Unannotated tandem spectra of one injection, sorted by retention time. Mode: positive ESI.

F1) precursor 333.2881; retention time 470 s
58.928 25
95.090 23
119.082 17
123.086 21
148.089 18
150.089 33
151.017 27
164.098 17
193.055 19
194.080 19
195.090 27
224.127 100
225.133 18
250.137 18
267.167 23
286.197 18
297.891 18
331.206 30

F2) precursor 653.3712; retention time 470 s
203.091 36
309.223 40
323.197 38
325.178 91
326.178 41
335.213 45
338.175 35
349.230 55
374.303 70
377.157 35
514.795 38
535.234 37
575.309 36
609.355 36
621.266 100
635.322 48
635.407 42
651.242 80

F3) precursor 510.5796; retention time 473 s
99.039 83
133.099 81
136.924 91
191.067 80
207.087 87
238.115 96
254.281 94
269.231 81
282.314 83
307.270 93
332.189 100
342.247 100
367.190 91
392.202 83
409.222 81
463.289 91
507.329 85
508.329 85

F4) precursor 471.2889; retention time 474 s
100.994 12
105.071 24
108.089 18
117.067 12
121.096 19
131.082 18
133.108 19
141.158 12
159.119 12
161.089 14
185.129 17
269.226 20
271.201 12
346.006 13
351.227 25
411.252 100
412.254 69
413.351 13

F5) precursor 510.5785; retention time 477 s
109.060 63
133.058 57
133.102 56
149.138 64
153.099 63
184.072 64
205.127 54
245.142 65
258.274 51
282.314 100
283.316 58
286.306 56
306.047 56
324.253 53
331.214 51
426.246 54
468.294 57
492.555 67

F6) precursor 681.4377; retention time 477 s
148.053 59
168.105 52
173.089 56
196.135 55
205.156 49
277.096 56
281.310 55
283.105 54
289.240 56
317.223 63
321.253 53
325.181 49
342.689 77
353.262 59
354.271 51
374.303 52
493.158 53
679.427 100

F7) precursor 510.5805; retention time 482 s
157.099 60
175.113 74
197.094 68
247.209 59
253.064 67
254.284 74
271.322 59
282.321 100
300.228 71
348.260 59
372.837 68
397.192 62
427.323 59
447.313 60
492.557 84
508.328 84
508.540 71
508.610 60

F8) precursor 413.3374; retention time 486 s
111.117 46
123.115 100
137.096 51
143.142 61
145.101 64
147.079 49
150.969 50
165.092 48
182.096 59
230.076 48
243.956 66
246.143 69
250.840 53
263.165 48
273.190 73
328.203 50
329.127 55
357.194 48

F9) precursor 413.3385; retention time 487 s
121.107 75
129.075 72
135.056 73
137.062 83
153.054 100
172.945 72
174.104 73
180.095 78
192.995 83
195.105 67
223.159 72
239.143 63
262.975 73
303.112 73
305.296 75
331.117 72
353.062 68
389.209 70

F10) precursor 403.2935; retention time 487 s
153.097 21
205.037 22
214.042 21
248.168 22
277.150 21
292.237 28
308.291 21
324.307 23
328.695 26
337.196 41
343.195 24
346.292 22
347.166 22
386.276 30
401.195 21
401.257 33
401.302 100
403.298 54

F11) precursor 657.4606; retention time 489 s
109.103 37
173.131 22
216.126 20
228.960 19
267.123 100
279.160 20
286.134 22
286.198 22
323.187 75
324.189 29
348.208 29
380.198 21
393.227 19
415.173 63
434.186 21
471.233 50
527.290 57
579.322 21

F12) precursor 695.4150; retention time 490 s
135.100 79
166.085 75
181.063 96
186.119 95
191.066 84
197.114 73
199.097 79
281.139 84
291.107 86
345.195 77
351.189 79
376.313 73
379.170 75
419.239 79
476.347 91
514.362 86
625.358 84
637.225 100

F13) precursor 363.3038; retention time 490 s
119.084 44
141.037 50
165.089 41
175.045 48
179.139 100
205.104 44
238.880 38
271.134 39
281.146 43
300.200 49
300.891 41
313.148 41
318.198 49
319.190 44
331.173 53
337.213 61
341.021 44
361.219 72

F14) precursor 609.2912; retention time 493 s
175.132 35
195.116 31
235.183 30
238.119 33
271.208 30
295.191 31
345.285 32
435.281 31
531.242 61
532.237 61
546.801 37
549.248 30
559.230 34
567.303 36
568.292 47
591.258 91
592.257 100
607.416 48

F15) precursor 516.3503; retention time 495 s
129.075 73
135.111 76
165.055 84
168.071 89
191.105 82
211.090 81
213.076 73
229.080 94
247.906 69
253.066 90
257.062 73
265.115 77
332.801 74
333.193 74
344.078 94
350.745 71
379.011 100
417.899 76

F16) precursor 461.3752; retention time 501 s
134.109 63
137.136 88
177.089 100
216.173 58
230.079 54
303.115 59
315.194 53
318.007 54
336.775 53
352.186 54
391.296 54
399.361 57
405.241 53
419.174 54
444.371 54
458.290 52
459.264 93
459.349 84

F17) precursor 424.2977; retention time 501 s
111.045 41
120.073 42
133.101 35
147.112 39
155.127 36
165.000 38
196.179 37
228.121 34
233.154 38
237.106 34
290.259 38
295.191 48
313.200 100
315.205 37
331.213 69
332.232 39
333.212 35
421.239 37

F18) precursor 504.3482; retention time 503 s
139.075 83
151.147 81
181.098 93
181.116 87
206.119 100
216.101 94
219.174 89
227.133 87
234.106 83
236.129 100
253.146 87
288.191 81
325.206 81
332.178 91
392.198 87
439.334 89
474.343 96
502.327 83

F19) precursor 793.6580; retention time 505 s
122.063 17
178.116 26
195.040 21
206.156 21
221.173 100
222.180 20
236.159 31
248.160 19
249.162 26
250.179 76
251.183 26
266.169 26
278.215 20
362.305 23
405.308 18
408.307 32
553.253 18
791.499 19

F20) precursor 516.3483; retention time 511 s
191.127 33
202.122 72
203.129 63
230.122 33
248.128 100
249.135 78
263.186 35
266.141 76
317.177 55
341.339 39
385.882 37
400.237 54
404.205 36
406.208 39
456.307 78
457.302 58
487.416 33
513.355 56

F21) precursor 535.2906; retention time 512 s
119.080 22
144.077 26
191.152 22
193.089 29
199.885 27
207.097 24
223.054 22
249.119 27
285.011 24
507.266 27
508.277 29
515.245 33
516.243 29
517.250 27
528.635 31
532.385 32
533.255 100
533.346 49

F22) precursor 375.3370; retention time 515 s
163.070 71
198.124 92
212.209 77
217.064 81
256.170 81
262.110 79
268.076 77
276.225 81
283.263 83
299.167 100
309.126 81
317.198 79
319.183 79
324.009 90
327.220 94
331.214 87
332.149 81
337.207 81

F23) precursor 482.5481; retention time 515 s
69.098 46
111.079 48
121.100 38
123.117 41
161.104 36
181.082 45
205.119 49
237.149 42
253.146 48
254.280 100
255.285 62
259.055 37
269.299 51
333.194 37
344.087 37
389.256 39
404.869 39
464.523 62

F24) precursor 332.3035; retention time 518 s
46.075 81
97.102 75
110.106 56
119.082 61
123.046 86
134.100 82
137.099 49
157.107 56
200.160 74
203.103 100
247.099 47
249.162 56
252.102 82
255.094 72
268.161 49
273.194 47
277.134 63
291.152 60

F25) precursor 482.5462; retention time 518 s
95.084 32
123.048 35
127.034 38
143.075 49
151.130 35
158.963 31
162.078 40
172.111 31
205.039 34
254.283 61
258.279 100
282.322 32
286.316 43
295.156 32
341.231 32
365.232 37
464.525 69
465.531 53

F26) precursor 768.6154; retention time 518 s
117.088 18
168.079 19
179.070 20
184.074 100
184.100 17
204.026 19
222.119 17
230.197 22
288.912 18
305.125 19
362.929 34
386.465 17
426.862 17
449.209 19
511.559 18
531.329 19
591.434 19
609.386 18

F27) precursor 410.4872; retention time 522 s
114.073 85
126.053 63
135.081 68
141.054 78
147.114 78
158.199 68
167.136 88
177.083 65
187.117 63
208.145 68
223.092 77
235.133 62
237.216 67
242.288 82
250.149 65
265.186 100
330.156 68
373.378 67

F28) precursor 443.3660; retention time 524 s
122.100 22
143.110 23
181.076 26
207.121 23
217.048 22
220.939 24
226.074 24
233.116 21
239.163 22
291.246 26
294.181 23
303.193 20
304.894 28
307.196 23
349.190 20
357.723 21
389.254 20
441.351 100

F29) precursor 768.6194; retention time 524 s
177.104 11
184.072 100
185.084 13
211.174 11
243.942 13
270.967 12
281.178 13
310.242 15
319.231 13
333.291 11
364.163 11
366.042 12
430.900 13
461.364 13
530.455 12
547.351 11
597.317 11
719.528 11

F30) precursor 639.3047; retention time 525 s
167.146 40
197.114 47
229.011 44
252.098 46
305.168 42
308.125 48
410.478 48
536.269 53
552.271 100
553.281 54
579.235 64
580.256 44
593.281 53
595.282 51
601.495 44
621.262 83
622.263 42
637.408 90

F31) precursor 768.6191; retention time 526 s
131.070 10
145.108 9
174.116 13
184.071 100
185.072 19
186.086 11
203.128 9
226.948 16
280.255 10
333.279 9
385.252 10
405.357 9
411.471 9
581.484 10
684.844 10
765.442 18
766.466 17
766.555 10

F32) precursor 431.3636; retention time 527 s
89.071 61
97.100 61
107.963 49
113.057 46
141.097 69
150.134 50
158.963 100
195.096 56
198.124 67
228.919 57
277.136 47
350.344 49
359.289 51
379.156 50
387.275 51
413.251 56
415.223 54
429.259 47

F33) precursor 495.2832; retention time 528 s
109.101 75
120.147 67
143.089 67
158.966 75
179.073 68
185.010 71
195.060 70
275.144 68
306.343 67
307.155 71
339.102 70
353.188 68
367.209 71
386.230 67
476.783 78
492.558 100
493.206 86
493.242 78

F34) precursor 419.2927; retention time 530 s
107.087 49
123.115 64
167.143 54
193.085 100
219.141 56
247.092 67
260.160 49
264.842 58
291.222 51
306.178 49
359.214 62
359.242 51
371.239 67
375.280 54
417.209 51
417.279 49
417.289 62
417.427 60

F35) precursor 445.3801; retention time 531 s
109.097 37
112.993 41
125.096 39
132.982 45
185.094 44
218.072 41
230.036 45
239.135 36
249.123 53
350.264 39
359.287 40
376.245 35
383.366 37
394.688 52
442.379 34
443.280 37
443.342 100
443.390 40

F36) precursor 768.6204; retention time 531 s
179.147 10
184.071 100
184.099 18
186.086 10
226.947 17
331.234 10
352.327 11
362.926 18
395.198 11
430.919 24
431.337 13
432.173 12
433.299 11
473.358 11
483.449 11
521.863 13
765.455 19
766.446 13

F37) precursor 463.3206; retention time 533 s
107.090 42
123.121 42
133.984 41
134.093 46
148.113 40
151.071 46
165.088 41
167.108 53
217.195 40
254.290 40
351.179 100
352.183 40
357.306 40
375.311 40
389.294 42
443.402 46
461.271 52
461.349 56

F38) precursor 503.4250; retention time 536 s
96.927 76
101.058 60
112.052 57
159.114 55
182.082 52
207.099 51
209.040 68
219.035 66
239.164 55
279.180 62
319.264 51
333.169 59
364.217 51
415.381 94
485.393 84
486.396 92
501.388 60
501.431 100

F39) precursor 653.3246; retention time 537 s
121.107 35
125.130 34
140.082 39
163.108 46
226.950 35
252.162 39
263.133 37
319.222 70
491.096 36
550.870 40
561.257 47
566.283 88
567.283 73
568.286 44
579.253 67
593.273 59
650.418 38
651.419 100

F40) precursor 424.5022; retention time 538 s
107.086 54
111.077 59
121.100 100
149.135 63
154.986 52
167.162 56
185.135 62
208.171 56
214.251 52
215.170 52
227.091 58
240.915 58
258.244 53
265.235 80
278.150 56
287.131 59
317.166 56
404.304 56

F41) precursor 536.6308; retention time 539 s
109.098 89
121.101 59
124.081 44
140.957 43
172.116 46
175.139 51
214.155 53
215.053 62
236.125 68
249.174 46
263.116 44
263.206 46
282.318 62
388.336 52
479.336 44
495.241 43
533.314 100
534.424 51

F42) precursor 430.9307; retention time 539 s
158.962 92
198.124 55
226.951 100
249.121 49
265.138 55
291.216 39
296.354 47
298.111 41
312.209 48
345.069 64
346.283 41
348.152 42
365.209 39
391.236 40
401.308 40
408.815 45
429.264 58
429.324 83

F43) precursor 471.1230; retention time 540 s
108.087 35
109.109 48
116.052 94
123.084 56
137.110 42
151.105 35
168.955 35
172.114 100
198.137 36
240.979 40
267.043 39
358.145 36
383.273 54
386.780 38
467.788 39
468.413 38
469.339 36
469.377 42

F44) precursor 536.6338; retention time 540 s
121.099 91
139.072 89
197.080 83
237.093 89
260.841 94
264.920 89
286.319 85
289.140 87
351.270 85
358.266 94
389.109 94
389.293 87
433.378 100
472.120 89
496.261 98
517.416 98
520.586 93
533.348 91

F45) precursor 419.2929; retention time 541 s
141.016 83
158.961 83
165.081 60
182.912 68
193.083 83
209.177 77
215.108 80
217.116 62
245.113 72
289.144 62
319.168 72
331.296 87
347.146 62
356.212 87
359.222 100
375.296 78
417.210 65
417.261 68

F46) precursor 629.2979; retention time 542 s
207.132 60
250.883 60
279.120 77
284.147 95
298.990 77
321.189 68
343.277 81
365.128 78
373.278 60
389.262 81
445.368 77
462.774 76
463.305 100
473.964 60
507.329 65
543.456 73
627.437 66
627.553 60

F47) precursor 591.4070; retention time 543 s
109.099 70
123.041 100
177.091 65
220.129 58
231.127 68
235.102 69
251.170 62
255.227 59
263.164 62
295.189 62
305.187 61
329.234 65
343.255 64
357.072 59
379.274 62
404.359 65
521.340 65
589.534 61

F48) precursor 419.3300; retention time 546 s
179.079 56
184.118 65
191.149 53
211.103 65
263.165 51
277.156 61
293.141 52
301.181 100
315.881 51
321.201 55
329.178 52
348.235 58
356.195 47
361.201 59
365.191 53
402.342 47
416.298 48
417.293 91

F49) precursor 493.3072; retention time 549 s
123.039 53
137.051 58
155.102 51
179.110 48
199.139 54
227.061 47
239.158 49
249.216 51
256.262 46
271.020 46
365.301 53
455.419 48
459.425 46
474.334 51
477.480 62
490.315 55
491.363 100
493.301 55

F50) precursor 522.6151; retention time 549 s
109.101 63
121.102 57
125.101 59
175.150 55
180.969 60
254.271 59
267.121 100
291.128 64
322.180 57
345.165 59
380.260 71
404.348 67
417.736 57
464.513 75
488.342 71
506.573 77
512.792 71
520.357 57

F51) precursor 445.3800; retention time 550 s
125.094 63
147.066 96
150.109 68
154.050 64
165.158 56
179.110 56
195.093 60
232.112 69
255.164 56
273.216 57
276.168 58
319.202 100
331.206 57
375.177 65
387.301 65
401.292 54
443.234 93
443.339 83

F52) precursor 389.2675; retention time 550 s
93.096 89
95.049 85
123.077 91
133.106 94
137.094 100
143.080 72
149.022 91
177.089 70
251.088 76
270.185 72
275.167 74
287.161 67
305.124 81
329.252 70
342.198 72
345.243 74
381.262 78
387.239 91

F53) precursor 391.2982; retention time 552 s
121.023 25
121.047 26
123.119 38
124.048 27
146.009 26
149.021 74
167.033 28
167.100 37
205.081 25
234.078 23
254.865 29
301.167 26
333.158 25
333.198 24
351.693 34
373.217 23
376.721 30
389.248 100

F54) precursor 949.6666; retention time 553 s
226.953 32
306.133 21
379.166 25
415.267 21
430.918 21
439.511 39
472.662 21
474.359 31
476.354 22
477.311 98
478.314 25
478.356 26
479.321 20
482.527 100
491.219 21
531.397 20
588.301 21
793.961 21

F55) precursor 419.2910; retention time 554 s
132.989 60
139.110 58
158.960 63
177.134 60
193.094 76
203.181 79
222.908 57
222.928 58
235.130 66
245.119 76
279.070 63
291.223 61
347.250 60
348.207 58
359.223 67
417.229 100
417.294 82
417.362 82

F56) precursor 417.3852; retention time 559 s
111.005 46
147.093 45
191.066 100
195.065 45
221.123 51
249.149 45
279.157 46
293.179 46
299.208 55
303.149 47
327.208 47
331.188 42
352.672 51
359.213 92
360.259 45
376.323 73
415.286 64
415.322 56

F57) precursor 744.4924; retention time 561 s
133.026 36
157.120 37
193.086 39
271.129 42
282.055 43
288.929 45
321.164 60
337.178 37
401.218 40
403.327 60
411.287 47
492.359 35
516.398 44
685.459 100
686.466 41
741.482 69
742.470 35
742.521 55

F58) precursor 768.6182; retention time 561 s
109.103 7
184.073 100
185.074 14
225.131 8
226.951 19
241.089 7
267.129 6
293.133 7
337.270 8
360.323 41
361.325 29
362.924 11
428.799 7
430.379 6
431.352 15
435.352 11
502.333 7
519.383 7

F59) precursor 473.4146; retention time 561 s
112.048 61
135.048 100
136.071 57
165.095 61
172.116 77
173.121 85
179.071 67
211.054 56
244.103 56
253.762 56
284.139 54
289.180 88
360.331 74
387.155 57
414.272 59
415.212 67
417.278 67
466.544 61

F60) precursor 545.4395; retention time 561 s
165.090 23
169.046 14
210.121 15
235.135 22
277.175 15
304.156 14
357.817 16
414.065 15
420.350 15
428.753 14
441.369 25
487.383 16
527.409 15
542.041 16
543.322 27
543.395 18
543.436 100
543.494 22

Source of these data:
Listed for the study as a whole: Acropora, Porites
Mass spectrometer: maXis
Preparation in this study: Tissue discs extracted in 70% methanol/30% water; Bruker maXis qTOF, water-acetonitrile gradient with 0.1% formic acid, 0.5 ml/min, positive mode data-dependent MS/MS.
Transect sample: C
Setting: Vostok island
Method: maXis qTOF positive mode
Material: coral or algae tissue disc
Extract: 70% methanol
Study: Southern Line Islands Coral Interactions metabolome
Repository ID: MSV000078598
